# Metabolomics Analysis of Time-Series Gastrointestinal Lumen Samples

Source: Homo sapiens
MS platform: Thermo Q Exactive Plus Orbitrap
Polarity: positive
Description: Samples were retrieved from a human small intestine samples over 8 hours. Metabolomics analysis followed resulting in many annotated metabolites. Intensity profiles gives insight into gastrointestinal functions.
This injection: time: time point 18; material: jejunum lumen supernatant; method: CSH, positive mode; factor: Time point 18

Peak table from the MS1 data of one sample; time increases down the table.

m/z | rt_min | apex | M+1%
744.8549 | 12.75 | 4.2e5 | -
786.8419 | 12.75 | 1.8e5 | -
854.8298 | 12.75 | 1.7e5 | -
896.8148 | 12.75 | 1.2e5 | -
363.9313 | 12.75 | 1.2e5 | -
159.0272 | 12.75 | 1.1e5 | -
196.2212 | 12.75 | 1.0e5 | -
160.0317 | 12.75 | 9.2e4 | -
214.0357 | 12.75 | 5.7e5 | -
214.1507 | 12.75 | 5.6e5 | -
718.8530 | 12.75 | 1.7e5 | -
650.8670 | 12.75 | 1.0e5 | -
938.7924 | 12.75 | 9.8e4 | -
629.8730 | 12.75 | 9.5e4 | -
186.2225 | 12.76 | 1.9e5 | -
598.8506 | 12.76 | 1.8e5 | -
214.0612 | 12.76 | 1.1e5 | -
848.8125 | 12.76 | 9.1e4 | -
420.8867 | 12.77 | 2.6e5 | -
216.9236 | 12.77 | 2.5e5 | -
158.0363 | 12.77 | 1.5e5 | -
874.8129 | 12.77 | 9.1e4 | -
530.8624 | 12.77 | 9.1e4 | -
214.1439 | 12.78 | 3.2e5 | -
738.8385 | 12.78 | 1.3e5 | -
644.8502 | 12.78 | 9.8e4 | -
214.0308 | 12.79 | 5.7e5 | -
214.1163 | 12.79 | 1.1e5 | -
550.8470 | 12.80 | 9.3e4 | -
670.8498 | 12.80 | 1.4e5 | -
712.8375 | 12.80 | 1.1e5 | -
218.9207 | 12.80 | 9.4e4 | -
602.8621 | 12.81 | 1.9e5 | -
164.9212 | 12.81 | 1.4e5 | -
214.1205 | 12.82 | 9.9e4 | -
135.1021 | 12.83 | 4.6e5 | -
560.8743 | 12.83 | 1.0e5 | -
482.8584 | 12.84 | 9.8e4 | -
492.8860 | 12.85 | 2.0e5 | -
135.1021 | 12.86 | 5.4e5 | -
534.8747 | 12.86 | 2.5e5 | -
466.8870 | 12.86 | 2.2e5 | -
414.8702 | 12.87 | 1.3e5 | -
304.8956 | 12.90 | 1.0e5 | -
